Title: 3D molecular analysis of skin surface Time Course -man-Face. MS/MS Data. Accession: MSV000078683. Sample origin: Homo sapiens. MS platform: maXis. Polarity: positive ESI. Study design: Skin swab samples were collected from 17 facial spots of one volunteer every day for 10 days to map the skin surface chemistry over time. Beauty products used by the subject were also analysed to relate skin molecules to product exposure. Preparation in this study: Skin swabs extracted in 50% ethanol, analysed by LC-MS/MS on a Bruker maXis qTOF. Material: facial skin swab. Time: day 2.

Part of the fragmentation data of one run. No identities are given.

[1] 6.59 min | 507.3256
VERY STRONG, > 50 %	507.3298
STRONG, 15–50 %	255.1780 275.7626 297.3275 323.1366 330.0532 338.8357 381.1916 421.2156 429.0453 437.1926 437.2426 446.6565 468.2541 471.1354 487.3473
MEDIUM, 4–15 %	491.3692 505.3802

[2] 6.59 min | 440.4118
VERY STRONG, > 50 %	283.2525 315.1864 330.2557 371.1784 423.7724 440.4091
STRONG, 15–50 %	159.1764 394.9607 421.8245 438.2336
MEDIUM, 4–15 %	196.1937 383.4331

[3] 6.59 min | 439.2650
VERY STRONG, > 50 %	102.0947 122.9478 155.0676 176.9952 190.0948 226.9494 250.1795 281.7238 299.1457 299.1801 300.9971 312.8199 354.9184 360.8900 369.1986 437.1302 437.3508 439.2651

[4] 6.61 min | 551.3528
VERY STRONG, > 50 %	551.3527
STRONG, 15–50 %	221.9371 287.1478 394.0630 465.2589
MEDIUM, 4–15 %	144.0412 186.9331 188.0586 288.1537 288.9279 303.1380 467.2551 489.3393 506.3243 510.9386 511.8433 536.9957 545.6223

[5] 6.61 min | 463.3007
VERY STRONG, > 50 %	463.3058
MEDIUM, 4–15 %	111.0425 128.0466 132.9850 226.9463 264.9280 280.9358 335.1672 337.1596 366.9227 382.0466 387.9395 407.2007 440.1895 445.6935 461.1960 461.2682

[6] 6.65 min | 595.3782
VERY STRONG, > 50 %	595.3811
STRONG, 15–50 %	303.1307
MEDIUM, 4–15 %	180.1651 232.1081 272.1517 285.8774 286.1400 304.9075 326.9754 331.1698 366.1677 376.1599 469.2442 507.8520 509.3050 510.2679 511.9012 572.2186

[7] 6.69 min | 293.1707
VERY STRONG, > 50 %	293.1730
MEDIUM, 4–15 %	110.0632 135.0518 141.1678 161.1309 180.1013 181.0454 186.7862 214.7820 223.0059 226.9580 230.8306 250.1353 255.0158 262.2913 291.1297 291.1923 291.2328

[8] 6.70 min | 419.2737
VERY STRONG, > 50 %	419.2759
STRONG, 15–50 %	120.1065 151.0712 155.0626 287.2761 357.2204 369.2061
MEDIUM, 4–15 %	191.0647 225.2077 226.9524 247.0788 261.1353 308.0438 321.3144 376.3187 390.9009 414.2595

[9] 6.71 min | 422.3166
VERY STRONG, > 50 %	420.2797
STRONG, 15–50 %	217.9260 218.9291 220.9273 248.1593 288.9223 293.1655 353.2891 375.1690 383.2303 419.1774 419.2762 420.2071 422.3109
MEDIUM, 4–15 %	219.8813 270.9714

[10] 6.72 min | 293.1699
VERY STRONG, > 50 %	293.1710
MEDIUM, 4–15 %	117.0679 158.9625 180.1360 181.0493 181.0565 181.9570 190.8831 221.1107 226.9546 254.2504 261.1739 280.0858 290.8663 291.1652 291.1990
WEAK, ≤ 4 %	178.0106 289.8624

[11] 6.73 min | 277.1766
VERY STRONG, > 50 %	277.1779
STRONG, 15–50 %	149.0233 217.0806 261.2189 267.7050

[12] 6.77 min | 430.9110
VERY STRONG, > 50 %	226.9519
STRONG, 15–50 %	139.9832 149.0889 151.8452 165.0475 215.0357 255.9478 294.9435 297.2449 311.2855 332.9882 393.0168 428.2703 429.3217
MEDIUM, 4–15 %	141.1701 319.1880 410.1741 428.7153

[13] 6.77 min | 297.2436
VERY STRONG, > 50 %	95.0823 163.1532 226.9509 257.1401 257.2428
STRONG, 15–50 %	205.1359
MEDIUM, 4–15 %	257.2837

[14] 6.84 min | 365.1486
VERY STRONG, > 50 %	365.1532
STRONG, 15–50 %	158.9630 202.1255 226.9508 273.9709 275.9708 299.1628 305.1652 307.2584 317.2780 333.2862 350.3027
MEDIUM, 4–15 %	154.0951 190.9574 191.1362 287.8026

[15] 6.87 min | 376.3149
VERY STRONG, > 50 %	376.3148
STRONG, 15–50 %	125.0978 132.8497 168.9441 226.9464 262.9816 309.1995 320.8901
MEDIUM, 4–15 %	309.2537

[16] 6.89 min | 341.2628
VERY STRONG, > 50 %	341.2659
STRONG, 15–50 %	301.0729 301.1311 312.2006 339.1141 339.1764
WEAK, ≤ 4 %	285.7097 303.7796

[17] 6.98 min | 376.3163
VERY STRONG, > 50 %	376.3171
STRONG, 15–50 %	374.3113
MEDIUM, 4–15 %	157.8807 245.2799 255.2286 265.1385 320.9718 336.0677 350.7794 372.4022 374.2365
WEAK, ≤ 4 %	149.0815 179.7808 264.9376 268.2196 309.1869 356.1114 357.1450

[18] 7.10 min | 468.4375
VERY STRONG, > 50 %	468.4421
STRONG, 15–50 %	223.9311 268.1936 311.2868 312.2955 368.3460 462.1324 466.3134
MEDIUM, 4–15 %	438.2499
WEAK, ≤ 4 %	340.1666

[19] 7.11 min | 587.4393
VERY STRONG, > 50 %	270.2797 284.8322 317.1573 380.2088 392.2989 544.5210 565.9758 577.8271 584.3807
STRONG, 15–50 %	200.9444 273.1280 277.1788 363.9246 391.1054 431.8073
MEDIUM, 4–15 %	226.9792 362.2484 531.9802

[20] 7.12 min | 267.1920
VERY STRONG, > 50 %	267.1935
STRONG, 15–50 %	135.0540 185.1251 195.1272 205.1583 219.0880 231.8476 244.7970 265.1421
MEDIUM, 4–15 %	99.1380 163.1480 214.2746 217.0776 220.0671 247.1944 265.0931
WEAK, ≤ 4 %	166.1564

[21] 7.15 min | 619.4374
VERY STRONG, > 50 %	177.0903 226.9432 337.1814 362.9417 374.1055 430.9102 499.2640 617.2928
STRONG, 15–50 %	340.3529 374.3057 486.8678 549.8141 601.3314 614.7488 616.3931
MEDIUM, 4–15 %	375.1591

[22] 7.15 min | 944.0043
VERY STRONG, > 50 %	226.9252 226.9582 243.9414 317.8984 326.9109 362.9273 366.9263 401.1148 555.6912 597.6279 641.3925 669.1624 672.8486 696.7641 726.8325 831.4031 895.3138 941.5941

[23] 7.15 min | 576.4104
VERY STRONG, > 50 %	228.9504 349.1486 373.1937 374.3134 540.8024 576.4173
STRONG, 15–50 %	263.1588 305.9164 374.2864 447.9103 466.8677 470.2583 573.2621 573.7054 574.5161

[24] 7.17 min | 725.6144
VERY STRONG, > 50 %	374.2994
STRONG, 15–50 %	375.2997
MEDIUM, 4–15 %	139.8442 219.1528 226.9397 226.9483 301.1901 338.1323 374.2133 376.2908 377.3075 417.1850 475.9379 509.0731 542.9011 671.9455 722.4551 723.4026

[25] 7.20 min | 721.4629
VERY STRONG, > 50 %	374.2986 721.4686
STRONG, 15–50 %	258.9144 287.1883 304.1646 309.8103 319.8427 343.2239 363.9323 374.3291 382.2529 440.1353 446.8035 447.9022 459.2917 515.8812 685.4526 719.3618

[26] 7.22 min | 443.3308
VERY STRONG, > 50 %	443.3321
MEDIUM, 4–15 %	121.9435 198.9070 239.9234 292.1134 307.9040 354.1649 355.7285 374.2987 375.0649 375.1304 375.3348 379.2780 381.8250 384.2166 387.2107 424.8873 441.2599

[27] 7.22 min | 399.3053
VERY STRONG, > 50 %	399.3054
STRONG, 15–50 %	177.9602 291.1922 382.1867
MEDIUM, 4–15 %	128.0601 151.9997 280.8124 313.3409 375.2075

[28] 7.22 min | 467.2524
VERY STRONG, > 50 %	467.2571
STRONG, 15–50 %	112.1021 207.0302 223.0950 299.0836 372.0913 399.3074 449.8292

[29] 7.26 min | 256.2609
VERY STRONG, > 50 %	256.2622
STRONG, 15–50 %	222.1329
MEDIUM, 4–15 %	113.0566 116.8850 129.0825 133.1021 143.0754 158.9379 168.1921 177.1646 190.9189 209.0829 231.0635 237.2151 239.0272 254.0759
WEAK, ≤ 4 %	138.9678

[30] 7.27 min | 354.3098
VERY STRONG, > 50 %	331.3043
STRONG, 15–50 %	147.1004 178.9839 285.1682 296.2884 313.2895 315.2993 322.2534 332.3022 335.2985 336.2905 352.2163 352.3214
MEDIUM, 4–15 %	276.2387 288.9280 334.2971
